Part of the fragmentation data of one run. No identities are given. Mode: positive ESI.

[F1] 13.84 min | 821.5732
Peak m/z  intensity %
98.0693  4
112.0855  34
119.0840  53
120.0873  5
133.0632  3
135.0790  4
141.1122  100
142.1153  7
146.0952  5
679.4573  4
681.4718  14
682.4761  7
722.4982  15
723.5030  6

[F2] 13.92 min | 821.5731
Peak m/z  intensity %
98.0692  5
112.0853  32
119.0842  50
120.0874  5
133.0641  3
141.1122  100
142.1143  6
146.0950  4
547.4009  3
679.4573  4
681.4720  15
682.4755  7
722.4993  14
723.5009  8

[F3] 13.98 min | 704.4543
Peak m/z  intensity %
119.0840  40
120.0872  16
121.0904  2
129.0540  2
135.0795  2
158.9644  1
226.9505  6
362.9271  1
419.1839  2
430.9149  1
682.4734  1
683.4773  4
684.4825  1
704.4570  100

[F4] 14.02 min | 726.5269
Peak m/z  intensity %
111.0419  3
119.0841  100
120.0879  11
129.0532  5
135.0793  7
267.2688  3
413.3261  5
547.3986  2
681.4701  10
682.4726  6
722.4320  4
726.5297  4

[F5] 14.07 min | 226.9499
Peak m/z  intensity %
96.9348  100
97.9400  24
103.9430  25
112.9335  23
118.9667  22
120.0802  32
124.9421  20
127.9711  26
128.9609  40
137.9639  82
138.9659  29
153.1040  20
155.9740  26
159.9443  35

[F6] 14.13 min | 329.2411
Peak m/z  intensity %
95.0833  26
97.0630  11
105.0696  8
109.1024  13
111.0450  7
111.0847  7
166.1596  7
186.2190  20
215.2010  8
283.1572  9
285.2792  18
326.3410  9
326.3778  27
329.2413  100

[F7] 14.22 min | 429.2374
Peak m/z  intensity %
103.0737  2
107.9649  3
130.0574  2
149.1298  2
153.0575  2
158.9636  100
159.9680  4
203.1813  3
226.9509  81
227.9542  6
252.8725  2
311.2946  4
427.3005  4

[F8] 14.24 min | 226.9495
Peak m/z  intensity %
96.0758  28
96.9367  81
97.9429  100
108.9592  38
121.0579  22
125.9469  23
127.9743  41
128.9645  28
130.0623  25
132.0783  24
137.9624  65
138.9656  30
149.0212  28
155.9731  22

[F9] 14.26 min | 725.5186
Peak m/z  intensity %
119.0843  23
133.0850  100
144.0747  19
155.0988  18
166.0884  24
177.1125  38
188.1017  39
210.1173  36
221.1373  38
226.9501  28
265.1685  19
587.3869  18
685.4264  27
725.5212  69

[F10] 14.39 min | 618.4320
Peak m/z  intensity %
133.0852  100
144.0766  34
166.0892  47
177.1115  69
188.1039  33
221.1388  36
226.9509  35
232.1294  29
606.9462  49
609.4191  31
615.4579  57
615.9559  24
616.4550  25
618.4311  70

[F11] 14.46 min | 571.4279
Peak m/z  intensity %
129.9859  11
133.0843  24
158.9643  20
177.1119  12
226.9521  100
227.9536  15
265.9622  14
362.9293  13
371.2260  17
372.2262  10
430.9160  13
436.7815  9
562.9215  17
571.4283  9

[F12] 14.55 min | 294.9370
Peak m/z  intensity %
100.0732  17
109.0996  18
124.0734  11
128.9515  10
133.0832  13
141.0648  15
158.9634  100
160.1107  14
162.0498  12
182.0998  19
184.8877  28
186.1280  11
196.0964  11
226.9504  25

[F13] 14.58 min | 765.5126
Peak m/z  intensity %
98.0690  5
112.0855  24
119.0841  36
141.1124  100
142.1153  6
146.0956  4
226.9513  6
489.3210  2
532.3629  2
623.3939  3
625.4089  12
626.4137  5
666.4361  11
667.4402  6

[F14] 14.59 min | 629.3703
Peak m/z  intensity %
119.0840  100
120.0872  15
133.0637  4
158.9635  8
226.9516  14
440.2051  6
495.2628  6
496.2678  12
497.2689  5
552.3305  6
608.3942  13
625.3065  6
626.3063  4
629.3729  64

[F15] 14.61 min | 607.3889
Peak m/z  intensity %
129.9865  61
158.9644  61
221.0845  24
226.9507  100
265.9630  84
266.9981  39
281.0493  23
355.0714  54
383.1384  25
439.2021  35
495.2643  70
496.2702  38
551.3273  68
607.3974  34

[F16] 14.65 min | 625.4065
Peak m/z  intensity %
119.0847  30
133.0843  25
158.9629  51
177.0919  26
218.9197  26
226.9517  100
265.9615  31
439.2031  38
495.2654  77
496.2714  31
551.3212  52
552.3297  28
607.3901  66
608.3954  35

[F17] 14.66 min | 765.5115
Peak m/z  intensity %
101.0695  49
112.0839  6
120.0863  5
129.9876  9
141.1127  24
158.9640  23
226.9516  100
265.9640  8
294.9380  10
362.9269  28
422.8868  5
430.9134  21
591.4991  8
592.4976  5

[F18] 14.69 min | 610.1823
Peak m/z  intensity %
147.0641  19
149.0440  15
221.0837  29
222.0845  8
226.9507  9
239.0955  14
266.9992  23
281.0508  23
285.0085  9
299.0623  18
355.0696  100
356.0700  27
357.0690  15
400.9871  8

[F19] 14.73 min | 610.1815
Peak m/z  intensity %
147.0650  13
149.0433  12
221.0840  32
222.0867  8
239.0945  14
266.9984  18
281.0511  30
285.0100  9
299.0622  17
355.0694  100
356.0699  29
357.0676  20
400.9857  9
415.0358  10

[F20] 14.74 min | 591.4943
Peak m/z  intensity %
112.0852  8
133.0838  8
141.1118  26
149.0841  7
158.9630  8
184.8883  8
195.1235  7
216.9205  8
226.9518  8
265.9632  10
314.2762  6
457.3225  8
589.4208  21
591.4971  100

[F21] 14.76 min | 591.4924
Peak m/z  intensity %
129.9874  6
141.1129  13
158.9658  6
184.8884  5
218.9172  4
226.9510  10
252.8772  11
310.3079  6
314.2715  5
320.8630  10
457.3665  5
552.5030  4
589.4246  11
591.4959  100

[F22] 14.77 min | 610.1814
Peak m/z  intensity %
147.0641  18
149.0431  12
221.0841  31
226.9518  8
239.0954  14
266.9991  17
281.0501  26
285.0089  10
299.0616  13
355.0694  100
356.0714  26
357.0688  19
400.9844  10
415.0370  8

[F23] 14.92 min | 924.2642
Peak m/z  intensity %
223.0635  23
281.0510  24
297.0821  13
299.0618  15
341.0179  25
355.0695  100
356.0703  29
357.0676  16
359.0285  13
371.1006  66
372.1023  22
429.0881  38
430.0895  14
445.1201  23

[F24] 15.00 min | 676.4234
Peak m/z  intensity %
111.0424  2
119.0842  16
120.0875  8
135.0792  3
226.9507  3
239.2355  4
240.2395  3
265.9619  2
385.2942  2
386.2973  4
387.2998  2
419.1817  2
521.3750  2
676.4260  100

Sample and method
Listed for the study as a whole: Xenorhabdus, Photorhabdus
Acquired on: impact
Preparation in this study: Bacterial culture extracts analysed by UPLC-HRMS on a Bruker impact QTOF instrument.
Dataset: Xenorhabdus Photorhabdus GoetheUni
